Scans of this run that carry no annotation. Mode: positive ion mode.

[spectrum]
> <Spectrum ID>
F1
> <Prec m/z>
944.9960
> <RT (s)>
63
(944.996 1.000), (648.087 0.890), (491.152 0.843), (162.026 0.828), (127.015 0.812), (160.993 0.781), (233.063 0.750), (938.635 0.719)
(452.821 0.687), (565.802 0.687), (790.788 0.656), (558.974 0.625), (642.925 0.625), (791.985 0.578), (135.975 0.562), (787.845 0.562)
(509.938 0.531), (775.573 0.531)

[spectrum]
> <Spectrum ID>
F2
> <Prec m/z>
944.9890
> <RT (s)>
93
(944.986 1.000), (556.784 0.630), (868.332 0.472), (856.504 0.380), (683.726 0.343), (767.721 0.343), (175.009 0.333), (327.214 0.333)
(630.131 0.287), (761.871 0.278), (800.759 0.278), (794.858 0.269), (589.910 0.232)

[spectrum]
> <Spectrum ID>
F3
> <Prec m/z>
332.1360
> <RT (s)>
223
(149.032 1.000), (105.000 0.305), (169.058 0.104), (313.185 0.087), (103.026 0.083), (140.923 0.080), (160.998 0.080), (150.037 0.077)
(72.914 0.065), (246.962 0.062), (150.842 0.057), (212.988 0.036)

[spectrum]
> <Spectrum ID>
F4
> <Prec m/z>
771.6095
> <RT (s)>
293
(184.050 1.000), (107.933 0.170), (67.097 0.157), (534.251 0.155), (588.481 0.146), (217.090 0.143), (459.202 0.143), (593.904 0.143)
(582.502 0.137), (465.232 0.135), (424.676 0.132), (712.448 0.130), (479.263 0.128), (185.055 0.126), (610.264 0.126), (194.978 0.121)
(234.750 0.121), (352.267 0.121)

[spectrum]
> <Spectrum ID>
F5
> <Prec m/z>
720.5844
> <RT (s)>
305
(184.052 1.000), (185.051 0.098), (329.228 0.096), (165.883 0.094), (284.943 0.093), (134.977 0.088), (551.276 0.081), (560.853 0.080)
(86.056 0.077), (268.159 0.076), (413.922 0.076), (562.521 0.071), (124.971 0.070), (343.214 0.070), (611.346 0.070), (306.762 0.068)
(359.257 0.067), (174.001 0.066)

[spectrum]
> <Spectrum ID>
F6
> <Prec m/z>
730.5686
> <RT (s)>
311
(184.050 1.000), (339.280 0.469), (591.563 0.208), (340.277 0.202), (137.139 0.162), (127.116 0.156), (47.059 0.126), (122.078 0.124)
(308.743 0.124), (709.344 0.120), (133.074 0.114), (181.133 0.114), (602.721 0.112), (215.103 0.108), (392.280 0.108), (682.236 0.108)
(317.938 0.106), (331.972 0.102)

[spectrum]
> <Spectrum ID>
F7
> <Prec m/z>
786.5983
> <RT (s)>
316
(184.050 1.000), (605.546 0.369), (95.048 0.117), (185.053 0.106), (61.008 0.068), (136.054 0.067), (235.088 0.067), (140.037 0.066)
(207.972 0.066), (267.250 0.066), (606.553 0.066), (122.071 0.064), (545.234 0.064), (185.101 0.063), (643.591 0.063), (186.055 0.062)
(139.027 0.059), (703.073 0.059)

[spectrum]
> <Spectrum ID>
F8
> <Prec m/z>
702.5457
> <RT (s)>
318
(184.050 1.000), (339.278 0.394), (364.246 0.189), (561.522 0.100), (264.254 0.089), (453.194 0.080), (340.285 0.077), (95.046 0.073)
(164.907 0.072), (85.066 0.068), (237.090 0.067), (303.218 0.066), (111.082 0.064), (136.054 0.063), (546.912 0.062), (308.288 0.061)
(97.065 0.059), (111.046 0.059)

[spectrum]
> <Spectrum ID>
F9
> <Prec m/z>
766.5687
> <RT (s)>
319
(184.051 1.000), (627.524 0.150), (766.577 0.146), (580.547 0.115), (150.086 0.106), (328.215 0.103), (110.045 0.101), (421.234 0.098)
(467.302 0.098), (100.957 0.097), (135.093 0.097), (133.993 0.093), (152.120 0.093), (184.096 0.093), (340.281 0.092), (352.148 0.090)
(418.887 0.090), (274.068 0.089)

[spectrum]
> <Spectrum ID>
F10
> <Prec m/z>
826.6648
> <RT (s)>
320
(184.049 1.000), (185.054 0.161), (254.806 0.117), (558.840 0.110), (93.033 0.105), (524.628 0.102), (186.061 0.099), (723.054 0.096)
(479.321 0.093), (199.151 0.090), (554.361 0.090), (591.108 0.090), (730.853 0.090), (306.164 0.088), (308.153 0.088), (732.664 0.088)
(768.041 0.088), (151.121 0.083)

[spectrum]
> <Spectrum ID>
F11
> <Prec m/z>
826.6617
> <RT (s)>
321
(184.051 1.000), (185.054 0.313), (826.661 0.204), (767.566 0.174), (290.280 0.160), (186.057 0.158), (430.216 0.148), (531.654 0.148)
(568.302 0.148), (622.316 0.141), (186.176 0.139), (502.268 0.139), (765.585 0.137), (710.250 0.135), (726.551 0.135), (168.016 0.132)
(124.966 0.128), (649.277 0.128)

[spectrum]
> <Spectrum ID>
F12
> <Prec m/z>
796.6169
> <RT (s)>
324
(184.051 1.000), (796.623 0.180), (605.546 0.172), (194.981 0.097), (301.164 0.090), (230.074 0.081), (339.274 0.081), (103.131 0.078)
(247.087 0.075), (151.887 0.072), (185.056 0.072), (337.263 0.072), (143.089 0.071), (145.065 0.071), (119.054 0.070), (129.074 0.070)
(200.148 0.070), (529.113 0.070)

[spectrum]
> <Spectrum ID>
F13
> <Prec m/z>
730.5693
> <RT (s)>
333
(184.050 1.000), (339.276 0.473), (340.280 0.195), (337.267 0.109), (591.567 0.109), (338.268 0.102), (308.279 0.080), (589.543 0.068)
(247.227 0.064), (323.278 0.063), (113.101 0.061), (307.289 0.061), (235.040 0.058), (85.061 0.056), (518.300 0.055), (363.266 0.054)
(587.558 0.054), (134.973 0.053)

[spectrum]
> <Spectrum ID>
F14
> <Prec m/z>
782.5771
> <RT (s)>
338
(184.050 1.000), (337.261 0.319), (389.296 0.207), (269.208 0.175), (185.055 0.172), (337.088 0.129), (146.956 0.124), (639.573 0.119)
(207.981 0.110), (124.971 0.108), (203.158 0.105), (446.326 0.105), (86.057 0.102), (154.985 0.102), (304.951 0.101), (356.308 0.099)
(50.954 0.094), (105.032 0.094)

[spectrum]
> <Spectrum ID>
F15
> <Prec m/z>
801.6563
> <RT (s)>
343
(184.050 1.000), (185.052 0.122), (219.151 0.121), (385.258 0.076), (757.525 0.064), (801.654 0.059), (138.027 0.051), (799.642 0.050)
(124.967 0.046), (194.982 0.046), (163.986 0.044), (385.289 0.041), (422.949 0.041), (132.057 0.040), (157.074 0.040), (162.029 0.039)
(746.520 0.039), (118.149 0.039)

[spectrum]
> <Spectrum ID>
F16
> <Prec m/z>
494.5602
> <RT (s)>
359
(494.558 1.000), (134.980 0.137), (271.303 0.127), (402.267 0.117), (480.675 0.117), (219.157 0.106), (254.730 0.106), (318.924 0.094)
(125.028 0.092), (184.050 0.080), (189.069 0.080), (407.708 0.074), (363.178 0.069), (437.171 0.062), (282.164 0.059), (472.166 0.059)
(435.249 0.057), (190.987 0.055)

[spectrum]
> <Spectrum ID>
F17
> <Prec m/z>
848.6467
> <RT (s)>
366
(184.050 1.000), (506.489 0.205), (846.636 0.121), (848.639 0.114), (789.586 0.108), (787.545 0.101), (507.491 0.074), (264.251 0.072)
(337.087 0.067), (766.572 0.065), (792.573 0.065), (400.232 0.064), (845.607 0.064), (386.035 0.063), (735.537 0.062), (790.556 0.061)
(197.166 0.060), (807.998 0.058)

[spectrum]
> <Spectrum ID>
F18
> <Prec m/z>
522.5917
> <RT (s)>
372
(522.592 1.000), (184.049 0.078), (85.065 0.063), (262.244 0.060), (368.387 0.052), (293.871 0.051), (496.764 0.051), (520.157 0.050)
(431.731 0.046), (193.900 0.044), (341.291 0.043), (350.372 0.043), (334.814 0.042), (446.330 0.040), (339.292 0.038), (351.372 0.037)
(483.783 0.036), (343.155 0.035)

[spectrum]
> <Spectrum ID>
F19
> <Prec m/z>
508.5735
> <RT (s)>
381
(508.574 1.000), (85.065 0.112), (395.233 0.096), (256.243 0.094), (402.136 0.090), (184.064 0.089), (484.564 0.087), (109.064 0.084)
(284.282 0.084), (408.487 0.084), (142.917 0.081), (284.329 0.078), (489.968 0.077), (490.241 0.077), (254.270 0.071), (377.227 0.071)
(410.225 0.069), (449.246 0.066)

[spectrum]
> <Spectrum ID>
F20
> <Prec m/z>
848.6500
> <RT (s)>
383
(184.051 1.000), (185.055 0.166), (848.646 0.116), (846.629 0.098), (789.575 0.096), (792.580 0.093), (787.558 0.075), (787.603 0.056)
(788.563 0.054), (337.095 0.052), (790.580 0.050), (663.556 0.048), (86.063 0.046), (85.065 0.045), (203.105 0.045), (337.259 0.043)
(643.590 0.043), (140.039 0.041)

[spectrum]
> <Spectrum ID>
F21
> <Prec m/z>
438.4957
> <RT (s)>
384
(438.496 1.000), (270.298 0.279), (89.025 0.154), (161.938 0.145), (215.234 0.141), (289.965 0.139), (282.264 0.134), (154.983 0.130)
(214.231 0.130), (321.155 0.128), (125.040 0.126), (271.307 0.122), (428.857 0.119), (243.128 0.117), (394.798 0.113), (170.967 0.109)
(169.004 0.104), (436.349 0.096)

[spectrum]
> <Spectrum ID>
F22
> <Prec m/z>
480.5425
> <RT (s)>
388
(480.541 1.000), (370.458 0.109), (241.185 0.097), (167.022 0.095), (282.859 0.094), (253.032 0.092), (240.244 0.089), (282.261 0.086)
(221.104 0.085), (316.002 0.085), (256.249 0.082), (256.285 0.077), (435.498 0.076), (319.223 0.074), (214.238 0.073), (225.030 0.073)
(463.506 0.073), (49.031 0.071)

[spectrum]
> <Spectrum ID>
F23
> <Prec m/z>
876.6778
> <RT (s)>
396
(184.050 1.000), (874.659 0.118), (603.533 0.108), (876.680 0.101), (815.581 0.083), (185.050 0.079), (872.654 0.054), (149.106 0.052)
(810.588 0.052), (184.091 0.050), (817.601 0.050), (124.972 0.046), (86.056 0.046), (874.770 0.046), (670.644 0.045), (873.645 0.045)
(116.158 0.043), (72.967 0.043)

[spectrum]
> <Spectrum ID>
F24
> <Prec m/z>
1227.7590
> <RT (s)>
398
(366.129 1.000), (367.132 0.275), (204.064 0.199), (368.127 0.158), (528.184 0.146), (168.040 0.118), (682.571 0.106), (768.586 0.093)
(126.018 0.089), (365.900 0.082), (520.499 0.082), (538.515 0.080), (770.568 0.078), (694.539 0.076), (231.738 0.075), (743.593 0.074)
(322.685 0.073), (138.023 0.072)

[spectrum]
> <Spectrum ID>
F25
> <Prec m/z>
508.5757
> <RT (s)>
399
(508.577 1.000), (89.020 0.058), (332.258 0.052), (393.118 0.052), (375.915 0.051), (129.128 0.050), (242.270 0.050), (256.278 0.049)
(284.319 0.048), (353.376 0.046), (281.276 0.044), (506.549 0.044), (169.167 0.043), (256.246 0.043), (321.112 0.041), (227.185 0.039)
(240.250 0.039), (481.421 0.039)

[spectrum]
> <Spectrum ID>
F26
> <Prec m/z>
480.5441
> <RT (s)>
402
(480.543 1.000), (256.245 0.087), (355.105 0.070), (111.101 0.069), (123.089 0.066), (256.280 0.061), (270.285 0.060), (214.226 0.057)
(111.052 0.053), (465.512 0.053), (137.046 0.050), (228.253 0.050), (151.067 0.049), (281.187 0.049), (382.318 0.049), (395.044 0.049)
(228.210 0.048), (441.308 0.047)

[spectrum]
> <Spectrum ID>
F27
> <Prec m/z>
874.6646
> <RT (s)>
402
(184.051 1.000), (874.665 0.243), (213.093 0.160), (872.645 0.148), (86.061 0.124), (186.053 0.107), (815.596 0.084), (104.074 0.078)
(813.570 0.078), (185.051 0.076), (817.602 0.074), (494.560 0.073), (249.148 0.065), (215.097 0.064), (333.346 0.063), (269.992 0.061)
(808.611 0.061), (523.609 0.059)

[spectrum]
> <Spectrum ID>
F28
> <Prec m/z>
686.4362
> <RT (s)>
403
(686.434 1.000), (184.050 0.950), (615.475 0.225), (496.266 0.219), (109.008 0.184), (610.398 0.155), (135.091 0.149), (184.083 0.147)
(545.003 0.147), (269.956 0.143), (124.052 0.141), (475.247 0.135), (399.207 0.133), (115.085 0.131), (603.443 0.131), (75.003 0.129)
(170.110 0.127), (350.125 0.127)

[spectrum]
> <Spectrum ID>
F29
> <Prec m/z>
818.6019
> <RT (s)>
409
(184.050 1.000), (818.602 0.209), (759.523 0.190), (760.535 0.091), (763.558 0.069), (761.526 0.062), (185.054 0.055), (146.954 0.054)
(815.625 0.042), (814.630 0.040), (636.526 0.038), (633.510 0.035), (757.510 0.034), (755.495 0.032), (613.541 0.031)

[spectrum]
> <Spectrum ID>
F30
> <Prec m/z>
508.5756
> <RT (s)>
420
(508.577 1.000), (256.244 0.062), (284.283 0.052), (257.284 0.042), (243.271 0.033), (506.555 0.033), (257.259 0.031), (256.278 0.028)
(381.323 0.027), (400.241 0.025), (500.302 0.025), (469.391 0.024), (503.963 0.024), (287.212 0.024), (493.526 0.024), (501.926 0.022)
(272.189 0.022), (258.296 0.022)

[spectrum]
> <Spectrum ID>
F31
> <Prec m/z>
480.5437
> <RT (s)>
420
(480.544 1.000), (256.249 0.081), (242.269 0.057), (270.297 0.056), (205.092 0.039), (158.956 0.035), (226.203 0.033), (421.230 0.032)
(221.125 0.032), (229.249 0.032), (86.023 0.031), (236.220 0.031), (398.858 0.031), (406.401 0.031), (176.988 0.029), (362.160 0.028)
(270.332 0.028), (391.885 0.028)

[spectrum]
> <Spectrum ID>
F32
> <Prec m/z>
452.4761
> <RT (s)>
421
(452.476 1.000), (228.217 0.236), (256.244 0.125), (187.016 0.074), (229.215 0.070), (327.333 0.061), (125.106 0.055), (200.176 0.052)
(186.196 0.050), (339.812 0.050), (370.439 0.050), (257.256 0.047), (56.966 0.046), (318.151 0.046), (121.072 0.044), (298.323 0.044)
(356.884 0.044), (95.050 0.043)

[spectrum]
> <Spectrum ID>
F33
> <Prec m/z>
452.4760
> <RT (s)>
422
(452.475 1.000), (200.178 0.148), (228.213 0.141), (256.251 0.096), (187.015 0.053), (149.999 0.051), (284.276 0.043), (168.152 0.041)
(170.130 0.039), (386.309 0.039), (130.097 0.038), (201.176 0.038), (229.209 0.038), (91.015 0.037), (172.152 0.037), (383.201 0.037)
(340.384 0.036), (232.202 0.036)

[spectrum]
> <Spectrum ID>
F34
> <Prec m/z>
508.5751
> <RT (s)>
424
(508.576 1.000), (284.275 0.035), (85.063 0.033), (256.244 0.028), (79.017 0.025), (155.139 0.024), (97.068 0.023), (111.057 0.023)
(250.247 0.023), (256.281 0.023), (285.167 0.022), (95.046 0.022), (481.355 0.022), (506.557 0.021), (242.270 0.021), (295.246 0.021)
(271.305 0.020), (456.883 0.020)

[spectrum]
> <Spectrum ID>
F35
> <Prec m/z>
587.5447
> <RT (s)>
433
(587.543 1.000), (585.473 0.313), (171.076 0.167), (313.259 0.167), (239.219 0.144), (234.172 0.130), (124.966 0.128), (240.081 0.128)
(85.065 0.122), (123.089 0.120), (301.213 0.120), (117.068 0.116), (207.179 0.108), (254.121 0.108), (509.459 0.108), (139.055 0.104)
(426.313 0.104), (429.282 0.100)

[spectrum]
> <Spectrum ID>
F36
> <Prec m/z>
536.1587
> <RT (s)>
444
(299.049 1.000), (281.280 0.490), (262.242 0.438), (492.553 0.434), (300.044 0.426), (534.587 0.426), (254.232 0.413), (505.104 0.383)
(75.962 0.366), (149.014 0.366), (236.230 0.323), (163.071 0.306), (387.407 0.302), (210.148 0.289), (300.288 0.277), (519.128 0.277)
(534.359 0.277), (153.019 0.268)

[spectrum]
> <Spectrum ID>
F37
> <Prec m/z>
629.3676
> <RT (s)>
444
(629.368 1.000), (627.524 0.229), (136.051 0.131), (227.188 0.116), (295.110 0.114), (313.256 0.107), (87.040 0.102), (111.088 0.102)
(146.960 0.101), (498.258 0.099), (616.681 0.099), (328.323 0.095), (385.149 0.095), (451.279 0.094), (625.490 0.092), (186.076 0.090)
(254.203 0.090), (185.134 0.089)

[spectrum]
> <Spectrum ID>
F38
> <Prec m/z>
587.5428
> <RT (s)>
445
(587.544 1.000), (213.090 0.149), (283.251 0.146), (475.295 0.140), (160.061 0.137), (313.261 0.137), (325.344 0.133), (474.307 0.130)
(123.047 0.128), (129.022 0.128), (494.560 0.121), (466.563 0.119), (219.187 0.110), (443.324 0.110), (487.398 0.103), (449.246 0.101)
(529.367 0.101), (97.067 0.096)

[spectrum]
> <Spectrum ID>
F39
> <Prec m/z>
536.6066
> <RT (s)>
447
(536.604 1.000), (282.266 0.619), (262.237 0.524), (264.253 0.373), (299.048 0.250), (492.542 0.198), (263.237 0.183), (270.300 0.170)
(280.252 0.170), (299.291 0.160), (104.074 0.137), (527.318 0.135), (265.053 0.133), (214.089 0.128), (281.288 0.120), (283.263 0.120)
(284.322 0.120), (362.013 0.118)

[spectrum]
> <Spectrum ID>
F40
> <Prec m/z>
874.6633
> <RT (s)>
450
(184.050 1.000), (213.092 0.271), (874.663 0.263), (209.084 0.255), (208.094 0.204), (872.638 0.194), (150.039 0.161), (816.599 0.153)
(815.591 0.152), (812.553 0.151), (622.479 0.145), (871.654 0.136), (214.088 0.134), (811.559 0.121), (685.423 0.120), (806.585 0.120)
(760.598 0.113), (807.565 0.112)

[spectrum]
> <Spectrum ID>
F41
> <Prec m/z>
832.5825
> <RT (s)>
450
(184.050 1.000), (166.074 0.333), (832.583 0.117), (361.264 0.089), (170.104 0.081), (830.569 0.081), (649.508 0.076), (167.075 0.075)
(647.495 0.074), (165.087 0.073), (146.954 0.071), (772.612 0.063), (830.688 0.063), (777.534 0.059), (775.514 0.058), (686.428 0.055)
(697.525 0.055), (775.591 0.053)

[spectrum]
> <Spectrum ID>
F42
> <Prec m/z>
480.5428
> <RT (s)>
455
(480.544 1.000), (478.526 0.062), (102.049 0.061), (256.237 0.057), (265.049 0.057), (397.755 0.056), (231.236 0.053), (437.500 0.053)
(463.275 0.053), (228.215 0.052), (449.073 0.052), (177.062 0.049), (361.714 0.048), (252.804 0.047), (237.016 0.046), (225.221 0.044)
(240.250 0.044), (228.250 0.043)

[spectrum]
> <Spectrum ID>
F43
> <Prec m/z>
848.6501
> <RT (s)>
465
(184.050 1.000), (790.573 0.105), (789.573 0.098), (782.573 0.093), (848.642 0.087), (605.560 0.078), (146.952 0.069), (791.592 0.066)
(785.553 0.062), (185.049 0.060), (846.623 0.057), (808.008 0.054), (783.568 0.053), (787.562 0.051), (95.052 0.050), (792.589 0.044)
(86.061 0.043), (274.074 0.043)

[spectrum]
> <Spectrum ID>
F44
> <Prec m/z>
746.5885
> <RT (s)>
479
(184.051 1.000), (605.546 0.410), (124.969 0.173), (462.258 0.159), (577.512 0.159), (185.050 0.154), (284.886 0.154), (143.058 0.152)
(137.099 0.147), (463.267 0.147), (534.978 0.145), (122.074 0.142), (645.338 0.142), (200.078 0.140), (490.866 0.140), (200.117 0.137)
(600.220 0.137), (528.243 0.135)

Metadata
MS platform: maXis
Run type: blank
Method: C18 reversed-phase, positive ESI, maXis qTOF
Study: Cross Sectional CF Sputum Samples
